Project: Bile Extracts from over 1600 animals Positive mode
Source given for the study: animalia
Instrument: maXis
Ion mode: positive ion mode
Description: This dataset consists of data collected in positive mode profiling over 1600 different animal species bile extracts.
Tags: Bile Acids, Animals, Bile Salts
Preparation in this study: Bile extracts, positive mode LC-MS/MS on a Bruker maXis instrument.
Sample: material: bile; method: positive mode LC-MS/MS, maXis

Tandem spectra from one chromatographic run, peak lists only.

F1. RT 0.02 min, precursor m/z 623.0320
strong (>30%): 623.032 558.018 540.006 477.989
medium (5-30%): 541.005 478.988 475.994 457.982 455.988 415.972 413.976 393.970 353.953 351.960 331.954 289.946 269.936
weak (<5%): 559.022 395.967 373.966 291.940 287.946

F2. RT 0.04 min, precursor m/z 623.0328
strong (>30%): 623.034 558.018 540.006 477.989
medium (5-30%): 541.008 478.988 475.995 457.987 455.985 415.972 413.976 393.971 373.962 351.961 331.952 329.957 289.941
weak (<5%): 559.022 353.955 291.938 290.929 287.944

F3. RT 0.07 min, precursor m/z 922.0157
strong (>30%): 922.012
medium (5-30%): 301.139 301.117
weak (<5%): 790.019 677.972 656.773 644.008 301.081 263.020

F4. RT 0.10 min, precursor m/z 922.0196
strong (>30%): 922.015
medium (5-30%): 301.140
weak (<5%): 789.976 301.057

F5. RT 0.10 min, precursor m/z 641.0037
strong (>30%): 602.030
medium (5-30%): 641.008 581.998 581.924 540.000 401.186 316.191 303.151

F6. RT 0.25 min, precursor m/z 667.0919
strong (>30%): 622.027 226.954
medium (5-30%): 623.036 621.917 539.999 430.914 424.898 362.922 305.956 294.944 288.915 242.927 227.958 158.967
weak (<5%): 158.941

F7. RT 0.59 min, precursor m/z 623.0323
strong (>30%): 623.031 558.014 540.006 477.991
medium (5-30%): 559.019 541.012 478.986 475.994 457.982 455.987 415.973 413.975 395.965 393.972 351.961 331.954 329.960 289.943
weak (<5%): 353.955 290.926 287.945 125.993

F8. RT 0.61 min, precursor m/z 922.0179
strong (>30%): 922.011
medium (5-30%): 622.039 301.143
weak (<5%): 790.999 789.953 205.069 183.003

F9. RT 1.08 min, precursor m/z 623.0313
strong (>30%): 623.032 558.016 540.006 477.988
medium (5-30%): 541.008 478.982 475.994 457.985 455.988 415.969 413.976 393.967 353.957 351.959 333.948 331.955 290.925 289.944 287.946
weak (<5%): 391.973 373.961 311.949

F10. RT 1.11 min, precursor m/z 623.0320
strong (>30%): 623.030 558.016 540.008 477.989
medium (5-30%): 541.007 475.993 457.988 455.987 415.972 413.975 393.971 351.961 331.952 289.945 125.993
weak (<5%): 395.966 391.977 373.965 353.955 329.952 291.941 287.947

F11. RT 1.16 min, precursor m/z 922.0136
strong (>30%): 922.013
medium (5-30%): 304.010 301.142
weak (<5%): 139.044

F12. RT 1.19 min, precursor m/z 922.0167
strong (>30%): 922.018
medium (5-30%): 304.013 301.147
weak (<5%): 790.009 349.063 335.018 334.035 317.978 316.998 316.004

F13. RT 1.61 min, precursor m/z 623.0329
strong (>30%): 623.032 558.017 540.006 477.993
medium (5-30%): 541.008 478.986 475.993 457.983 455.986 415.972 413.976 393.971 351.961 331.952 329.958 289.943 269.936
weak (<5%): 559.018 395.966 354.941 353.958 287.948

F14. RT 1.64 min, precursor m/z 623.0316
strong (>30%): 623.033 540.006 477.991
medium (5-30%): 558.019 541.005 475.993 457.985 455.986 415.972 413.976 393.967 373.962 353.956 351.962 331.951 329.958 290.928 289.940 287.945
weak (<5%): 478.989 395.966 291.940

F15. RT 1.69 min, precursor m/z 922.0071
strong (>30%): 922.012
medium (5-30%): 644.012 301.151
weak (<5%): 678.005 320.939 302.149 299.109 291.008

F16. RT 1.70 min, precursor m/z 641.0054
strong (>30%): 602.001 517.996
medium (5-30%): 540.015 387.826

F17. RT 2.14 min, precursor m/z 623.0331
strong (>30%): 623.032 558.016 540.006 477.990
medium (5-30%): 541.009 478.986 475.995 457.980 455.986 415.970 413.978 393.969 353.956 351.961 331.954 291.937 289.942
weak (<5%): 329.960 311.951 269.935

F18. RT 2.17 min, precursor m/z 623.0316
strong (>30%): 623.033 558.019 540.006 477.990
medium (5-30%): 541.006 478.981 475.995 457.978 455.987 415.973 413.975 393.968 353.957 351.958 331.952 289.944
weak (<5%): 373.965 287.947 125.993

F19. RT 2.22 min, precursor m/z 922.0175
strong (>30%): 922.018
medium (5-30%): 301.141 263.001
weak (<5%): 677.990 302.139

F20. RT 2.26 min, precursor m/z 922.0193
strong (>30%): 922.016
medium (5-30%): 349.065 302.151 301.140
weak (<5%): 789.962

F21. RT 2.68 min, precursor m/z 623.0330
strong (>30%): 623.033 558.018 540.006 477.990
medium (5-30%): 541.006 475.994 457.983 455.986 415.973 413.977 395.963 393.970 373.964 353.955 351.961 349.960 331.953 289.942
weak (<5%): 478.979 411.983 291.939 125.993

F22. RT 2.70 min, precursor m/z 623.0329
strong (>30%): 623.033 558.016 540.006 477.991
medium (5-30%): 559.018 541.011 475.994 457.982 455.987 415.972 413.978 393.971 373.966 353.958 351.958 331.955 289.941 287.949 269.938
weak (<5%): 395.972 329.956 291.940

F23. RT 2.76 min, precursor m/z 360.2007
strong (>30%): 360.202 273.126 203.146 130.067
medium (5-30%): 274.103 272.135 229.137 202.125 158.097 131.066 116.077 115.090 105.037 105.016
weak (<5%): 223.119 187.085 175.083 158.058 139.077 121.108 114.034

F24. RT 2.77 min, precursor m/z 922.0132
strong (>30%): 922.017
medium (5-30%): 301.140 301.077
weak (<5%): 920.146 790.010 723.030 345.081 319.072 289.071 162.044

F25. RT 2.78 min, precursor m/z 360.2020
strong (>30%): 273.125 202.125 130.066
medium (5-30%): 360.201 274.125 229.134 205.112 204.157 203.150 158.130 146.111 141.110 139.051 133.098 132.081 131.070 130.031 116.073 115.095 105.037 97.070 95.032

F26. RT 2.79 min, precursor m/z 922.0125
strong (>30%): 922.019
medium (5-30%): 621.997 548.130 432.129 301.072
weak (<5%): 843.240 622.040 377.149 303.084 301.129 301.041 201.112 166.049

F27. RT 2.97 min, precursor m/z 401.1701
strong (>30%): 267.133 204.103 115.088 107.051
medium (5-30%): 268.140 267.090 250.108 249.127 231.112 231.087 228.102 205.106 168.064 152.074 135.057 116.071 116.052 108.055
weak (<5%): 399.168 249.076 227.116 121.033

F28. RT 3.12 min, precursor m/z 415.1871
strong (>30%): 218.118 107.051
medium (5-30%): 281.150 263.137 219.116 218.077 213.071 202.128 130.086 129.104
weak (<5%): 352.169 282.162 185.102 152.071 151.034 147.116 114.070 112.076

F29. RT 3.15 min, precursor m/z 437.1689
strong (>30%): 257.127 200.983 121.032 105.034
medium (5-30%): 303.136 303.093 270.040 258.111 257.072 237.123 220.079 219.108 201.987 191.090 190.090 190.059 189.093 175.032 174.093 116.070 109.095 107.053

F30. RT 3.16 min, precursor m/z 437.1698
strong (>30%): 437.168 257.123 200.986 121.030 105.036
medium (5-30%): 391.172 303.114 270.032 259.109 258.114 257.060 237.132 220.094 202.976 201.993 190.089 174.086 120.994 106.034
weak (<5%): 236.095 175.085 122.033

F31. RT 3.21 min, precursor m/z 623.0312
strong (>30%): 623.034 558.021 540.007 477.987
medium (5-30%): 541.009 478.988 475.990 457.984 455.987 415.972 413.977 393.971 353.954 351.960 331.952 290.927 289.942
weak (<5%): 559.020 329.956 287.946 269.936 125.991

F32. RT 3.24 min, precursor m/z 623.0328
strong (>30%): 623.034 558.015 540.005 477.990
medium (5-30%): 559.018 541.011 478.986 475.996 457.981 455.989 415.972 413.976 395.966 393.969 353.956 351.960 331.955 289.941
weak (<5%): 373.960 333.950 291.939 274.932

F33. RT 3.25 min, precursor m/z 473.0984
strong (>30%): 273.122
medium (5-30%): 394.138 393.133 274.125 229.104 228.100 227.119 159.042 143.012
weak (<5%): 249.074

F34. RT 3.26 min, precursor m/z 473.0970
strong (>30%): 273.121
medium (5-30%): 393.144 274.126 229.101 228.100 228.068 227.115 143.005
weak (<5%): 299.106

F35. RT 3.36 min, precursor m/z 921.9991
strong (>30%): 495.080 393.145
medium (5-30%): 844.263 789.984 525.083 448.160 415.118 394.135 372.086 371.147 302.153 301.150 299.047 189.088 188.101

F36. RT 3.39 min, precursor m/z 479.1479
strong (>30%): 202.123
medium (5-30%): 361.097 281.144 265.155 203.126 187.008 130.092 129.104
weak (<5%): 399.152 282.149 107.052

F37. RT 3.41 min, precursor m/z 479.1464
strong (>30%): 202.123
medium (5-30%): 361.111 282.152 281.146 265.153 203.125 187.008 147.114 130.086 129.101
weak (<5%): 298.076

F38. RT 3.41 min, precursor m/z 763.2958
strong (>30%): 393.141
medium (5-30%): 407.161 395.154 394.150 394.104 243.110

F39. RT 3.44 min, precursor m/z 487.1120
strong (>30%): 407.154 287.136 242.117 241.133
medium (5-30%): 408.153 399.118 383.121 382.119 381.085 313.120 288.136 287.099 287.063 243.112 227.123 226.124 213.131 143.012 103.058
weak (<5%): 409.111 279.103 201.125

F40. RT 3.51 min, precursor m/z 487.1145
strong (>30%): 407.157 241.130
medium (5-30%): 408.157 361.160 287.135 242.132 242.114 143.009 142.988
weak (<5%): 345.151 251.122

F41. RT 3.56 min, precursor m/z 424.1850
strong (>30%): 267.136 204.101 130.067
medium (5-30%): 273.132 272.140 205.106 158.060 131.069 116.072 115.089 107.051
weak (<5%): 290.145 268.136 133.101

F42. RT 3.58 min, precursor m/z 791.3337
strong (>30%): 408.159 407.157
medium (5-30%): 257.127
weak (<5%): 409.163

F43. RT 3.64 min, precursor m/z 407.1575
strong (>30%): 407.156 242.117 241.132
medium (5-30%): 257.125 121.030

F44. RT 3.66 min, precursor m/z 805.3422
strong (>30%): 421.171 407.157
medium (5-30%): 422.175 408.161 241.132
weak (<5%): 423.178 409.158

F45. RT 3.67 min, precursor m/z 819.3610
strong (>30%): 421.172
medium (5-30%): 423.177 422.178 241.132

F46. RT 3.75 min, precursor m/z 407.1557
strong (>30%): 407.154 241.130
medium (5-30%): 258.114 257.126 242.118
weak (<5%): 243.113

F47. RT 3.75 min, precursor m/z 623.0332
strong (>30%): 623.032 558.015 540.006 477.990
medium (5-30%): 541.005 475.992 457.984 455.988 415.973 413.976 393.972 351.959 331.952 289.936 287.950
weak (<5%): 478.979 353.959 329.961 311.947 290.926

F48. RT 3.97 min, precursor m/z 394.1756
strong (>30%): 144.046 130.066 105.036
medium (5-30%): 252.138 251.142 237.125 234.093 227.116 220.094 219.114 201.102 188.107 173.110 145.054 131.073 131.050
weak (<5%): 251.104 202.110 158.063

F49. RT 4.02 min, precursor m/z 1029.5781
strong (>30%): 514.284 496.272 480.273 479.267 478.262
medium (5-30%): 536.265 518.253 516.287 515.287 498.283 497.275 481.276 463.268 462.268 461.254 460.251 371.254 353.248 335.235
weak (<5%): 537.263 354.249

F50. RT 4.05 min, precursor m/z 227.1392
strong (>30%): 157.063 114.056 97.030
medium (5-30%): 169.095 159.059 158.059 157.155 154.012 133.075 129.067

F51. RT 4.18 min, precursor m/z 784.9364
strong (>30%): 539.282 538.280 480.276 462.264
medium (5-30%): 540.282 521.274 520.268 516.295 499.290 498.286 482.275 481.280 464.269 463.269 338.256 337.251 319.240

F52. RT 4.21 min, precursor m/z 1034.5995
strong (>30%): 498.286 481.280 480.276 462.266
medium (5-30%): 1032.595 1031.592 516.297 499.290 482.278 464.266 463.269 337.251
weak (<5%): 517.302 338.255

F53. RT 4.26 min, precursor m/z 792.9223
strong (>30%): 480.278 462.268
medium (5-30%): 560.265 539.276 538.276 520.266 518.227 516.292 501.208 500.210 499.288 498.285 482.275 481.277 480.192 463.273 338.262 337.250 319.235 126.021
weak (<5%): 502.223 464.275

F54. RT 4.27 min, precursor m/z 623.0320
strong (>30%): 623.031 558.020 540.006 477.991
medium (5-30%): 541.010 475.993 457.982 455.986 415.973 413.976 393.972 351.963 331.952 289.943
weak (<5%): 478.986 395.968 353.955 333.948 290.926 269.938

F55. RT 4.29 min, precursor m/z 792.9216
strong (>30%): 538.278 480.276 462.267 337.252
medium (5-30%): 561.266 560.265 539.290 520.273 520.220 518.227 516.304 501.219 500.215 498.287 482.292 482.265 481.281 464.257 463.270 338.252 319.240
weak (<5%): 521.283

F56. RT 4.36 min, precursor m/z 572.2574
strong (>30%): 572.256
medium (5-30%): 555.256 555.167 554.240 537.150 535.205 534.181 518.226 516.223 516.184 491.339 473.117 337.242 281.225 262.074 208.058 157.106 148.001 109.067

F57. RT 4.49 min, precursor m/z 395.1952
strong (>30%): 131.051
medium (5-30%): 202.122 133.064 132.053 103.056

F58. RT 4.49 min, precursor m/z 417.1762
strong (>30%): 417.173 242.114 241.132
medium (5-30%): 311.218 287.137 267.124 243.118 109.097
weak (<5%): 241.064 201.170 189.133 177.152 149.089 137.132 131.050 107.090

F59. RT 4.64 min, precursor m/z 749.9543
strong (>30%): 464.281
medium (5-30%): 482.293 466.283 465.284
weak (<5%): 483.292 339.268

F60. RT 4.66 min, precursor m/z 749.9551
strong (>30%): 465.285 464.281
medium (5-30%): 500.303 482.293 466.283
weak (<5%): 483.293 339.265

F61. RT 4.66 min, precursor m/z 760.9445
strong (>30%): 522.286 465.283 464.282
medium (5-30%): 523.286 505.283 504.275 500.303 486.260 483.300 482.289 466.281
weak (<5%): 524.284 480.274 462.266 339.266

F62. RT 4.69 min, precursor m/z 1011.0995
strong (>30%): 523.289 522.285 500.302 482.292 464.283
medium (5-30%): 1000.594 999.609 524.288 504.276 502.306 501.304 483.296 480.274 466.283 465.284
weak (<5%): 1001.614 462.268

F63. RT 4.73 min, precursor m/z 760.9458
strong (>30%): 522.285 465.284 464.280
medium (5-30%): 524.285 523.288 505.279 504.274 501.308 500.304 486.263 483.295 482.294 466.280 397.269 339.268
weak (<5%): 464.180
